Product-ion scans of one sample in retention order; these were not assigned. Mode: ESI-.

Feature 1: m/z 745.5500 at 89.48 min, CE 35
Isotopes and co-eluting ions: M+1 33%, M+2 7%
-----
685.594 <100>
282.309 <11>
283.328 <8>
727.427 <4>
681.221 <2>
-----

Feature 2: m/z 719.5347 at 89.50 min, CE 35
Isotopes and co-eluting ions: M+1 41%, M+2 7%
-----
659.598 <100>
-----

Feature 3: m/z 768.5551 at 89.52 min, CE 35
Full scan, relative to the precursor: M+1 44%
-----
305.312 <100>
283.340 <41>
306.281 <27>
480.300 <16>
481.379 <10>
307.355 <5>
281.340 <2>
-----

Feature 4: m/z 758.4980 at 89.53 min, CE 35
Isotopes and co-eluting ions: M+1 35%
-----
671.501 <100>
391.315 <12>
279.222 <7>
409.232 <6>
255.316 <6>
415.341 <4>
417.328 <3>
-----

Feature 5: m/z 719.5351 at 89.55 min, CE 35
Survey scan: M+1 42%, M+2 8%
-----
659.562 <100>
-----

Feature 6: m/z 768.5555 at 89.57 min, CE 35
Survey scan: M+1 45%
-----
305.296 <100>
283.301 <41>
306.313 <22>
480.351 <14>
284.338 <7>
307.314 <5>
481.477 <3>
-----

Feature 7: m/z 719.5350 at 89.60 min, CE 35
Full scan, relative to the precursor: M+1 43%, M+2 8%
-----
659.576 <100>
-----

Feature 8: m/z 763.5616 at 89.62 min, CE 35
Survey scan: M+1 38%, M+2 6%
-----
659.668 <100>
703.584 <11>
-----

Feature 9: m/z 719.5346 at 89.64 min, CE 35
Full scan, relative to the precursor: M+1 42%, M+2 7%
-----
659.560 <100>
660.669 <11>
-----

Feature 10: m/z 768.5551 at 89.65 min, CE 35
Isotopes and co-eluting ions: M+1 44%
-----
305.283 <100>
480.430 <19>
700.624 <3>
281.165 <2>
707.671 <2>
-----

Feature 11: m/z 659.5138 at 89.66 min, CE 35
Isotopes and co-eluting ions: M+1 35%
-----
588.495 <100>
421.409 <59>
642.766 <51>
589.638 <26>
269.258 <25>
559.696 <20>
570.530 <18>
505.381 <17>
319.310 <15>
622.841 <15>
605.230 <14>
478.176 <14>
572.059 <13>
641.559 <13>
419.516 <13>
209.233 <12>
374.158 <11>
539.463 <11>
307.155 <10>
584.389 <9>
431.519 <9>
187.220 <8>
618.606 <8>
613.137 <7>
417.453 <7>
403.407 <6>
328.280 <5>
-----

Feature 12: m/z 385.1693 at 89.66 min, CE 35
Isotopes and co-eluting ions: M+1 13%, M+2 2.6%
-----
305.248 <100>
-----

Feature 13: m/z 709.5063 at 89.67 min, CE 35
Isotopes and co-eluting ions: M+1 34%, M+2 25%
-----
659.625 <100>
648.500 <2>
-----

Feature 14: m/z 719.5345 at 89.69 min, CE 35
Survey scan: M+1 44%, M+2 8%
-----
659.558 <100>
-----

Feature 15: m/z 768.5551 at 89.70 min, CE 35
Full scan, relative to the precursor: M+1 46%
-----
305.355 <100>
283.301 <32>
480.464 <14>
307.383 <4>
281.339 <3>
-----

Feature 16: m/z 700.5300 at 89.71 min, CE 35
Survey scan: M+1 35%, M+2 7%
-----
281.312 <100>
436.399 <29>
279.198 <7>
418.437 <5>
255.166 <3>
-----

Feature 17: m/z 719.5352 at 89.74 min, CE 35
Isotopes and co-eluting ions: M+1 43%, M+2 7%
-----
659.598 <100>
-----

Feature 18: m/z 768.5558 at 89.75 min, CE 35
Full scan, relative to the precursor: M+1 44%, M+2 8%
-----
305.317 <100>
480.383 <18>
281.349 <2>
-----

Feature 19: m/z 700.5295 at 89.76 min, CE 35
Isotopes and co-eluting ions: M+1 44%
-----
281.258 <100>
436.430 <26>
280.287 <8>
418.391 <7>
279.237 <6>
-----

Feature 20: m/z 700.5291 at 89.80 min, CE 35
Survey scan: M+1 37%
-----
281.281 <100>
436.385 <23>
418.428 <5>
279.344 <5>
-----

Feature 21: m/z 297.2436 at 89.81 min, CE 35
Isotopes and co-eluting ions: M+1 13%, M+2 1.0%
-----
279.245 <100>
169.138 <22>
197.171 <14>
182.960 <12>
185.172 <3>
-----

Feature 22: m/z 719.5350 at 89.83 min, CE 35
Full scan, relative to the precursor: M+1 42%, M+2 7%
-----
660.592 <100>
661.587 <66>
-----

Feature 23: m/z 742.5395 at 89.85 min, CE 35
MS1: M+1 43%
-----
281.226 <100>
282.289 <29>
279.309 <12>
478.429 <10>
283.257 <5>
479.466 <3>
-----

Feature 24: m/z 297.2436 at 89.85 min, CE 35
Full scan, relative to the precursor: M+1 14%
-----
279.265 <100>
169.046 <27>
197.173 <16>
182.993 <8>
253.196 <7>
251.221 <3>
179.078 <3>
-----

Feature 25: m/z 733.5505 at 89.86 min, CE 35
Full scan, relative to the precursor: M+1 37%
-----
673.641 <100>
672.663 <8>
646.598 <4>
645.366 <3>
-----

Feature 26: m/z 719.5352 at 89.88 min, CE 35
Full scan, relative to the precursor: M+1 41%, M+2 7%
-----
661.592 <100>
660.632 <87>
659.740 <13>
-----

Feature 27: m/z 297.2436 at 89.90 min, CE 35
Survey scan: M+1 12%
-----
279.229 <100>
169.070 <28>
197.135 <14>
183.132 <4>
251.252 <4>
179.201 <2>
-----

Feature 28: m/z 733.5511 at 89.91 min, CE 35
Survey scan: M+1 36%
-----
673.594 <100>
672.814 <9>
645.635 <4>
-----

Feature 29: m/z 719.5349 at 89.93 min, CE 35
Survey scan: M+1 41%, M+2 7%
-----
660.590 <100>
661.676 <36>
-----

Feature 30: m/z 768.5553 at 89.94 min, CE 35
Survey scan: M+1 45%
-----
305.304 <100>
283.332 <37>
306.298 <21>
480.473 <15>
284.323 <7>
307.354 <5>
481.480 <3>
-----

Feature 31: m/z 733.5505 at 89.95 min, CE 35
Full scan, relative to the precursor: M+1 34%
-----
673.537 <100>
645.476 <4>
-----

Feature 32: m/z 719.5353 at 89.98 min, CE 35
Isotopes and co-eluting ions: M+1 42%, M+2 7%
-----
659.575 <100>
-----

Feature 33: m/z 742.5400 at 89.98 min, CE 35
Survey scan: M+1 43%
-----
281.267 <100>
279.344 <14>
478.416 <10>
283.347 <7>
-----

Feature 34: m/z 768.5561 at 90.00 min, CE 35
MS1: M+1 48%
-----
305.278 <100>
283.305 <37>
306.271 <26>
480.296 <8>
307.299 <5>
481.524 <4>
-----

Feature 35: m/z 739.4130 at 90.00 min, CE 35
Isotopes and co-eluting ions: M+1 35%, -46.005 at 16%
-----
693.264 <100>
661.664 <16>
688.606 <8>
414.951 <8>
397.261 <7>
626.645 <6>
527.471 <5>
474.269 <5>
306.753 <5>
684.733 <4>
303.323 <3>
695.729 <3>
711.318 <2>
-----

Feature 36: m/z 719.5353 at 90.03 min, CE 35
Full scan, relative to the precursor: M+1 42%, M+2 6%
-----
659.579 <100>
-----

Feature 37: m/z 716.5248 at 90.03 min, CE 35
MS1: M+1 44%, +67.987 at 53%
-----
253.228 <100>
281.289 <92>
283.287 <46>
255.210 <43>
480.369 <20>
452.405 <12>
478.387 <6>
462.499 <4>
450.238 <3>
680.483 <2>
-----

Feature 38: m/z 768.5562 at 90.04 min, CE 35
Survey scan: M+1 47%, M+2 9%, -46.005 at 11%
-----
305.284 <100>
283.272 <37>
306.372 <31>
284.242 <12>
480.404 <12>
307.322 <7>
481.358 <6>
-----

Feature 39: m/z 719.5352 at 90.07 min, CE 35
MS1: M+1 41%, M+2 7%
-----
659.560 <100>
-----

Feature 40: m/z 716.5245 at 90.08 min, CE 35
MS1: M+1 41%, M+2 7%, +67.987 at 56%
-----
253.228 <100>
283.349 <48>
480.365 <18>
452.383 <15>
280.806 <9>
478.401 <4>
434.425 <4>
-----

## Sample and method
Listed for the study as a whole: food metagenome, blank sample
Acquired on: LTQ-FT (Thermo Fisher Scientific)
Run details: food: Cheeses (processed); organism: food metagenome
Project: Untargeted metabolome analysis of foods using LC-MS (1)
